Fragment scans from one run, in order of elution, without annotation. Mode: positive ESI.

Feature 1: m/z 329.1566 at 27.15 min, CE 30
316.095:89 261.912:97 93.125:100 92.899:99 59.061:94

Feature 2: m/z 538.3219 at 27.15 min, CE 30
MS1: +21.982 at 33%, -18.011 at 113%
503.877:85 481.362:77 463.847:100 263.210:77 247.780:81 104.040:94

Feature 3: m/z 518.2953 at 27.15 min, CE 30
285.310:63 147.009:52 102.128:95 88.112:100 59.061:81

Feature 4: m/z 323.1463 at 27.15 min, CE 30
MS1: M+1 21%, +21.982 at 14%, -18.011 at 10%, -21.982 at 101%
323.148:100 242.239:54 206.157:50 205.298:52 183.663:56 137.365:49 111.363:53 108.381:54 69.696:68 65.307:52

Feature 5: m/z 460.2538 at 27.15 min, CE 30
387.826:57 248.125:63 119.085:100 97.065:81 88.112:68 59.061:62 56.907:58

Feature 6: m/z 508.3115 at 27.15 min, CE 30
306.478:65 88.112:100 63.751:70

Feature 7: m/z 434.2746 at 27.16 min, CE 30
144.905:45 144.891:34 97.065:41 93.963:32 88.112:100 74.096:40 59.060:60

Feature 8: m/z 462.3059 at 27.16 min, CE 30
360.408:82 308.947:65 156.074:64 123.081:93 99.044:85 97.065:99 88.112:78 59.060:100

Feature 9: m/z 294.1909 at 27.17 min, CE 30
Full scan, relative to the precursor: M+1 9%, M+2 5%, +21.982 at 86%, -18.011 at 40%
199.663:86 146.818:100 77.182:99 66.369:82

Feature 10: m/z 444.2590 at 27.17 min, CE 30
364.476:43 250.663:45 204.039:43 185.508:35 148.456:36 104.505:33 92.769:34 90.651:34 88.112:100 72.863:38 67.763:37 67.512:36 61.686:43 58.437:34 52.102:40 51.732:39

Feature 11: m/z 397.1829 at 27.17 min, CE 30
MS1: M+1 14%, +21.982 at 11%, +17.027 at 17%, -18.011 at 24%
174.573:86 127.961:85 120.539:87 70.292:100

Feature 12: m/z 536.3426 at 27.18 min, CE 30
482.476:100 227.084:98 124.862:91 100.037:93

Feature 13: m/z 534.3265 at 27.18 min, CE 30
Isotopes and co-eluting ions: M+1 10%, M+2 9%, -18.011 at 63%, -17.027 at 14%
253.903:71 171.189:70 99.044:100 72.004:76 59.060:85

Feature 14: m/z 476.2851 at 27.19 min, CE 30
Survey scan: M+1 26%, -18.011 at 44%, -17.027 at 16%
352.508:81 168.683:83 113.062:74 88.231:80 88.112:100 87.296:71

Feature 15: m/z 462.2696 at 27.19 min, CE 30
297.244:29 123.081:45 115.075:36 102.128:53 97.065:74 88.112:100 67.030:37 59.060:37

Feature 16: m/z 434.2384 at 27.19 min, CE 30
302.870:47 113.059:45 112.885:46 99.044:65 97.064:52 88.112:100 74.097:47 66.097:45 59.060:60

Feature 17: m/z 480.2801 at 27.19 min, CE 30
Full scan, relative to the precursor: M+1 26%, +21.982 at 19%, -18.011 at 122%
406.511:88 144.348:100 120.214:93 68.318:84 67.479:81

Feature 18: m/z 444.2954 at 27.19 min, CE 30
209.129:97 168.003:78 137.071:83 98.872:74 88.112:93 72.095:92 59.060:100

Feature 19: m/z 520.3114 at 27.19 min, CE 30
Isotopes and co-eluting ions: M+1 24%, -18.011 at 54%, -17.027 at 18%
365.126:65 202.899:58 117.051:64 97.065:100 88.112:95

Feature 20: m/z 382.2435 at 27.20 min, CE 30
364.217:100 150.481:100 105.167:95 99.607:91 97.112:94 90.008:100

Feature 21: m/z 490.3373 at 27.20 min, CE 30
141.639:33 131.493:33 115.507:33 88.112:100 59.060:48

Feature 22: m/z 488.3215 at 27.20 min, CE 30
419.431:38 348.671:43 152.821:33 88.112:100 67.067:34 59.061:57

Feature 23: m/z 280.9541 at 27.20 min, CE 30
139.089:18 113.917:14 104.992:100

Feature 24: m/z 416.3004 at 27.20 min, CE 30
378.182:37 88.112:100 74.605:43 74.096:43

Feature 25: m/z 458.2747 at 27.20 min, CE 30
340.869:81 242.760:68 102.029:65 88.112:100 67.930:70 50.049:67

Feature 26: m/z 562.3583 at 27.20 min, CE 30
273.054:60 185.872:65 180.126:56 113.059:62 110.917:60 88.112:100

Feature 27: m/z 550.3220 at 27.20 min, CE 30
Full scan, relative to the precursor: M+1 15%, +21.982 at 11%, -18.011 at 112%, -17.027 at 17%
114.928:80 88.112:84 84.020:93 74.097:100

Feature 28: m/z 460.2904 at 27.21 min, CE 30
119.085:84 96.087:49 93.890:48 88.112:100 80.904:43

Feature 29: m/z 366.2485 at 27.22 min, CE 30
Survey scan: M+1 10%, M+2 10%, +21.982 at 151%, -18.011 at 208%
287.811:70 233.211:73 215.800:66 123.080:88 101.060:100 70.963:77

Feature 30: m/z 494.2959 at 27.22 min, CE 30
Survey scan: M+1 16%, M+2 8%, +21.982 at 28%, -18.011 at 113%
344.814:99 175.310:79 169.085:82 158.255:100 116.283:84 94.212:80 62.474:78

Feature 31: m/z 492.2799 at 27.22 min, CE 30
413.215:57 99.044:64 97.065:100 79.971:67

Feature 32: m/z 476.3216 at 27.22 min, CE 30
322.091:49 166.854:57 113.059:60 97.065:57 88.112:100 77.912:56 59.061:65

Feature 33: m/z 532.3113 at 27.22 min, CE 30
440.291:81 293.243:83 151.958:72 90.915:82 88.112:100

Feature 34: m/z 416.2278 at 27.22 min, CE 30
137.829:79 97.065:100 88.112:97 79.976:82 73.974:83

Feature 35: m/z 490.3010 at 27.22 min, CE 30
196.732:52 123.081:100 97.777:51 88.112:77 67.311:53 65.632:51 65.049:49

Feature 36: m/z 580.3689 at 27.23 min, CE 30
209.302:94 151.243:91 130.656:88 110.974:100 91.766:90 77.277:96 73.353:84 69.915:88

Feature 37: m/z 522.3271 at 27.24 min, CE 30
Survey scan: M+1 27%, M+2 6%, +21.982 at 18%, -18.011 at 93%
284.016:64 99.044:68 96.105:60 88.112:100 79.983:72

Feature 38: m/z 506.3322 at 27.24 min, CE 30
222.980:35 99.044:33 88.112:100 59.060:47 56.987:38

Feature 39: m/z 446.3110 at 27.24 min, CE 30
401.162:21 353.353:19 147.014:19 88.112:100

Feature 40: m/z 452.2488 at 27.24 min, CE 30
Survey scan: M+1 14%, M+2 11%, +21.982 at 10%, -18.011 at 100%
132.230:100 87.580:81 52.442:93

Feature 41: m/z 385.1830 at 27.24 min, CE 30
137.056:52 97.065:100 60.996:47 59.060:54

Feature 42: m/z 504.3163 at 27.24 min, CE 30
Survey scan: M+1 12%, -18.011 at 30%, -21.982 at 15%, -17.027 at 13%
460.949:38 268.143:38 145.011:46 97.065:49 88.112:100 59.060:48

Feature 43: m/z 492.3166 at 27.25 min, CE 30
437.381:83 350.960:66 309.926:69 113.060:100 99.044:98 97.064:82 59.060:96

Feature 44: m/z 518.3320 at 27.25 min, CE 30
415.422:60 135.703:50 123.080:55 88.112:100 60.187:53 55.749:60

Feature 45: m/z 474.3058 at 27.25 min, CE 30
367.929:38 363.917:39 361.363:35 327.025:34 281.981:32 110.890:36 107.086:44 99.044:35 88.112:100 74.097:39 59.060:52

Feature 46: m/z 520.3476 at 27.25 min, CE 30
248.301:64 197.902:66 88.112:100 59.060:78

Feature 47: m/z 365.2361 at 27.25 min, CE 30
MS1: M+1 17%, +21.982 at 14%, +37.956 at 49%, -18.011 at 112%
140.131:85 72.038:74 59.060:100 56.010:74

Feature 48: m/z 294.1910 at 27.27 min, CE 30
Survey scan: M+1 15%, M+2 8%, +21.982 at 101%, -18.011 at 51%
188.001:100 124.220:93

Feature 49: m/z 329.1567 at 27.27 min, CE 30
291.371:96 283.922:95 279.693:94 264.475:89 78.492:100 67.320:93

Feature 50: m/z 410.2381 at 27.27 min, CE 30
252.266:76 198.540:77 103.818:76 101.060:86 97.064:100

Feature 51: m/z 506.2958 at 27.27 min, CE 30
274.315:32 119.868:31 119.033:30 97.064:43 88.112:100 53.964:32

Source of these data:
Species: Caenorhabditis elegans
MS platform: Thermo Orbitrap ID-X Tribrid
Material: whole worms (day 1 adults)
Method: positive mode lipidomics, C18
Time: day 1 adult
Genotype: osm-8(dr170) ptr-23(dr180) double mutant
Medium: NGM plates with OP50, 51 mM NaCl
Sample: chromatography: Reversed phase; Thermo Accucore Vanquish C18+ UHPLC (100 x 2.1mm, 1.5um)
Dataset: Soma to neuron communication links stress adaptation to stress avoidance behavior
